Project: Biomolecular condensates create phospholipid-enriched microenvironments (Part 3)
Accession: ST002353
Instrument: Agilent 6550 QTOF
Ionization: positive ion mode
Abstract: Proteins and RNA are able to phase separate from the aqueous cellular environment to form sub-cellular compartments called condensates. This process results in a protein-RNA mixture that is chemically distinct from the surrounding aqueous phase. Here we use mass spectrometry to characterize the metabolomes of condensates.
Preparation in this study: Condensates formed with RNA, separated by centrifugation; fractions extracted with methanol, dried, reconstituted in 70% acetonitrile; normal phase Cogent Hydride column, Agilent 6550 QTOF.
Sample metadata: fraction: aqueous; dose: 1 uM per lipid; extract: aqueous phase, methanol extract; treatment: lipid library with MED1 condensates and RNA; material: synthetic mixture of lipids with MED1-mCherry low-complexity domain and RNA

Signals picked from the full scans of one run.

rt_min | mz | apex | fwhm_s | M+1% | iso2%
2.57 | 152.107 | 2.6e4 | 8 | - | -
2.59 | 258.149 | 2.9e4 | 6 | - | -
2.59 | 253.189 | 2.7e4 | 7 | - | -
2.59 | 500.039 | 2.4e4 | 6 | - | -
2.61 | 238.180 | 4.6e4 | 9 | - | -
2.62 | 321.094 | 5.0e4 | 6 | - | -
2.62 | 215.103 | 4.9e4 | 7 | - | -
2.62 | 449.149 | 4.5e4 | 11 | 21 | -
2.62 | 323.109 | 3.0e4 | 8 | - | -
2.62 | 214.144 | 2.9e4 | 9 | - | -
2.62 | 206.154 | 2.1e4 | 6 | - | -
2.62 | 183.074 | 1.9e4 | 5 | - | -
2.62 | 172.110 | 1.5e4 | 8 | - | -
2.64 | 171.149 | 4.3e4 | 4 | - | -
2.64 | 179.019 | 3.8e4 | 6 | - | -
2.64 | 151.097 | 3.4e4 | 26 | - | -
2.64 | 167.081 | 3.2e4 | 4 | - | -
2.64 | 283.061 | 2.4e4 | 5 | - | -
2.64 | 480.096 | 2.3e4 | 5 | - | -
2.64 | 250.144 | 2.3e4 | 5 | - | -
2.64 | 156.138 | 2.2e4 | 4 | - | -
2.64 | 234.149 | 1.9e4 | 5 | - | -
2.64 | 196.047 | 1.8e4 | 6 | - | -
2.64 | 561.092 | 1.7e4 | 4 | - | -
2.64 | 236.080 | 1.5e4 | 4 | - | -
2.64 | 184.133 | 1.3e4 | 5 | - | -
2.64 | 210.046 | 1.1e4 | 5 | - | -
2.64 | 137.079 | 8.8e3 | 6 | - | -
2.64 | 167.108 | 8.5e3 | 5 | - | -
2.64 | 352.255 | 6.3e3 | 5 | - | -
2.64 | 358.298 | 5.8e3 | 5 | - | -
2.66 | 449.091 | 4.2e4 | 6 | - | -
2.66 | 124.076 | 4.2e4 | 4 | - | -
2.66 | 130.122 | 3.7e4 | 4 | - | -
2.66 | 180.138 | 2.7e4 | 13 | - | -
2.66 | 101.107 | 1.1e4 | 4 | - | -
2.66 | 176.056 | 1.0e4 | 6 | - | -
2.66 | 162.128 | 1.0e4 | 4 | - | -
2.66 | 280.191 | 8.8e3 | 6 | - | -
2.66 | 85.010 | 8.7e3 | 6 | - | -
2.66 | 111.054 | 8.6e3 | 7 | - | -
2.66 | 376.259 | 8.2e3 | 7 | - | -
2.66 | 357.300 | 8.1e3 | 4 | - | -
2.66 | 154.017 | 7.5e3 | 6 | - | -
2.66 | 219.104 | 6.4e3 | 5 | - | -
2.66 | 337.065 | 5.9e3 | 4 | - | -
2.66 | 392.287 | 5.5e3 | 5 | - | -
2.67 | 136.112 | 3.8e4 | 9 | - | -
2.67 | 141.065 | 1.9e4 | 7 | - | -
2.67 | 569.097 | 1.5e4 | 7 | - | -
2.67 | 268.237 | 1.4e4 | 4 | - | -
2.67 | 142.122 | 1.3e4 | 4 | - | -
2.67 | 35.059 | 1.2e4 | 6 | - | -
2.67 | 263.088 | 1.0e4 | 5 | - | -
2.67 | 339.289 | 1.0e4 | 7 | - | -
2.67 | 317.211 | 1.0e4 | 6 | - | -
2.67 | 788.608 | 8.5e3 | 6 | - | -
2.67 | 353.340 | 7.7e3 | 7 | - | -
2.67 | 427.379 | 7.7e3 | 6 | - | -
2.67 | 354.285 | 7.4e3 | 6 | - | -
2.67 | 885.367 | 7.2e3 | 6 | - | -
2.67 | 468.475 | 6.0e3 | 6 | - | -
2.69 | 111.091 | 4.7e4 | 6 | - | -
2.69 | 168.999 | 3.4e4 | 8 | - | -
2.69 | 115.122 | 2.7e4 | 7 | - | -
2.69 | 351.227 | 2.6e4 | 20 | - | -
2.69 | 210.134 | 2.4e4 | 4 | - | -
2.69 | 254.222 | 2.3e4 | 4 | - | -
2.69 | 365.130 | 1.5e4 | 5 | - | -
2.69 | 341.196 | 1.5e4 | 8 | - | -
2.69 | 349.346 | 1.4e4 | 8 | - | -
2.69 | 317.243 | 1.1e4 | 4 | - | -
2.69 | 166.104 | 8.8e3 | 6 | - | -
2.69 | 121.051 | 8.7e3 | 6 | - | -
2.69 | 151.004 | 8.6e3 | 5 | - | -
2.69 | 100.111 | 8.3e3 | 5 | - | -
2.69 | 948.719 | 8.2e3 | 7 | - | -
2.69 | 243.122 | 8.1e3 | 6 | - | -
2.69 | 309.203 | 7.5e3 | 4 | - | -
2.69 | 376.343 | 7.3e3 | 6 | - | -
2.69 | 397.370 | 6.7e3 | 5 | - | -
2.69 | 367.320 | 6.3e3 | 5 | - | -
2.69 | 138.127 | 6.3e3 | 5 | - | -
2.69 | 583.414 | 6.1e3 | 6 | - | -
2.69 | 359.045 | 5.6e3 | 6 | - | -
2.71 | 143.117 | 4.4e4 | 5 | - | -
2.71 | 240.205 | 1.8e4 | 4 | - | -
2.71 | 359.313 | 1.7e4 | 7 | 37 | -
2.71 | 284.294 | 1.7e4 | 8 | - | -
2.71 | 178.122 | 1.5e4 | 5 | - | -
2.71 | 370.257 | 1.3e4 | 8 | - | -
2.71 | 87.025 | 1.0e4 | 7 | - | -
2.71 | 314.272 | 1.0e4 | 7 | - | -
2.71 | 194.067 | 1.0e4 | 7 | - | -
2.71 | 322.316 | 9.9e3 | 7 | - | -
2.71 | 342.304 | 9.7e3 | 7 | - | -
2.71 | 664.456 | 9.2e3 | 7 | - | -
2.71 | 935.643 | 8.2e3 | 7 | - | -
2.71 | 337.313 | 8.1e3 | 6 | - | -
2.71 | 135.010 | 6.8e3 | 6 | - | -
2.71 | 346.258 | 6.5e3 | 5 | - | -
2.71 | 305.270 | 6.5e3 | 6 | - | -
2.71 | 249.220 | 6.3e3 | 6 | - | -
2.71 | 308.278 | 5.8e3 | 5 | - | -
2.71 | 412.413 | 5.7e3 | 6 | - | -
2.71 | 243.196 | 5.7e3 | 6 | - | -
2.72 | 521.164 | 4.6e4 | 10 | 27 | -
2.72 | 122.096 | 4.3e4 | 10 | - | -
2.72 | 226.189 | 3.1e4 | 4 | - | -
2.72 | 249.072 | 1.9e4 | 5 | - | -
2.72 | 122.081 | 1.6e4 | 7 | - | -
2.72 | 210.115 | 1.6e4 | 13 | - | -
2.72 | 543.145 | 1.5e4 | 8 | - | -
2.72 | 282.279 | 9.1e3 | 7 | - | -
2.72 | 336.328 | 8.8e3 | 7 | - | -
2.72 | 286.239 | 8.7e3 | 7 | - | -
2.72 | 383.352 | 8.3e3 | 7 | - | -
2.72 | 414.284 | 7.8e3 | 7 | - | -
2.74 | 276.195 | 3.7e4 | 13 | - | -
2.74 | 502.193 | 2.8e4 | 12 | - | -
2.74 | 102.090 | 2.2e4 | 4 | - | -
2.74 | 327.289 | 1.4e4 | 8 | - | -
2.74 | 328.214 | 1.3e4 | 8 | - | -
2.74 | 505.390 | 1.2e4 | 8 | - | -
2.74 | 285.133 | 1.1e4 | 8 | - | -
2.76 | 381.986 | 4.2e4 | 8 | - | -
2.76 | 235.058 | 2.5e4 | 4 | - | -
2.76 | 162.076 | 2.2e4 | 27 | - | -
2.76 | 252.110 | 1.9e4 | 7 | - | -
2.77 | 164.092 | 4.0e4 | 12 | - | -
2.77 | 331.054 | 4.0e4 | 14 | - | -
2.77 | 368.254 | 3.5e4 | 14 | - | -
2.77 | 335.331 | 2.9e4 | 20 | - | -
2.77 | 207.066 | 2.5e4 | 17 | - | -
2.77 | 992.746 | 2.2e4 | 14 | 56 | -
2.77 | 240.147 | 2.1e4 | 10 | - | -
2.77 | 371.315 | 2.0e4 | 10 | - | -
2.79 | 391.286 | 2.4e4 | 25 | - | -
2.79 | 311.257 | 2.3e4 | 19 | - | -
2.79 | 299.258 | 1.8e4 | 17 | - | -
2.81 | 247.093 | 3.4e4 | 10 | - | -
2.81 | 860.667 | 2.8e4 | 18 | - | -
2.82 | 129.066 | 4.3e4 | 9 | - | -
2.82 | 235.180 | 2.7e4 | 12 | - | -
2.84 | 217.105 | 4.0e4 | 11 | - | -
2.84 | 241.181 | 3.0e4 | 15 | - | -
2.84 | 203.106 | 2.0e4 | 11 | - | -
2.85 | 212.151 | 4.6e4 | 9 | - | -
2.85 | 277.254 | 2.7e4 | 9 | - | -
2.85 | 271.191 | 2.0e4 | 17 | - | -
2.87 | 237.222 | 3.6e4 | 8 | - | -
2.87 | 297.279 | 2.0e4 | 19 | - | -
2.87 | 283.264 | 2.0e4 | 17 | - | -
2.87 | 342.230 | 1.9e4 | 6 | - | -
2.89 | 149.023 | 3.8e4 | 10 | - | -
2.89 | 353.236 | 3.3e4 | 55 | - | -
2.89 | 326.204 | 3.1e4 | 17 | - | -
2.89 | 307.300 | 3.0e4 | 13 | - | -
2.89 | 241.217 | 2.9e4 | 10 | - | -
2.89 | 255.232 | 2.7e4 | 15 | - | -
2.89 | 263.236 | 2.5e4 | 6 | - | -
2.89 | 227.165 | 2.4e4 | 12 | - | -
2.89 | 663.455 | 2.0e4 | 22 | - | -
2.89 | 177.093 | 2.0e4 | 5 | - | -
2.89 | 432.242 | 2.0e4 | 29 | - | -
2.94 | 149.031 | 3.8e4 | 17 | - | -
2.94 | 223.128 | 2.8e4 | 15 | - | -
2.94 | 254.183 | 2.7e4 | 16 | - | -
2.94 | 165.063 | 2.5e4 | 14 | - | -
2.94 | 222.106 | 2.3e4 | 8 | - | -
2.94 | 219.146 | 2.1e4 | 10 | - | -
2.95 | 238.151 | 3.6e4 | 17 | - | -
2.95 | 255.240 | 2.9e4 | 20 | - | -
2.95 | 269.219 | 2.8e4 | 21 | - | -
2.95 | 227.208 | 2.7e4 | 20 | - | -
2.95 | 307.308 | 2.6e4 | 13 | - | -
2.95 | 370.263 | 2.0e4 | 11 | - | -
2.95 | 283.270 | 1.9e4 | 5 | - | -
2.99 | 208.126 | 3.6e4 | 13 | - | -
2.99 | 122.103 | 2.0e4 | 7 | - | -
3.00 | 225.156 | 4.7e4 | 21 | - | -
3.00 | 241.223 | 3.0e4 | 21 | - | -
3.00 | 235.187 | 3.0e4 | 17 | - | -
3.00 | 269.255 | 2.9e4 | 20 | - | -
3.00 | 263.243 | 2.7e4 | 17 | - | -
3.00 | 255.202 | 2.7e4 | 18 | - | -
3.00 | 351.230 | 2.6e4 | 45 | - | -
3.00 | 213.193 | 2.3e4 | 15 | - | -
3.00 | 297.250 | 2.2e4 | 14 | - | -
3.00 | 335.339 | 2.2e4 | 9 | - | -
3.00 | 307.210 | 1.9e4 | 13 | - | -
3.00 | 297.287 | 1.9e4 | 5 | - | -
3.00 | 285.215 | 1.9e4 | 8 | - | -
3.00 | 285.249 | 1.8e4 | 10 | - | -
3.02 | 223.214 | 4.3e4 | 17 | - | -
3.02 | 121.051 | 3.9e4 | 23 | - | -
3.02 | 342.236 | 1.9e4 | 8 | - | -
3.02 | 208.178 | 1.8e4 | 14 | - | -
3.02 | 141.074 | 1.8e4 | 12 | - | -
3.04 | 204.096 | 2.5e4 | 11 | - | -
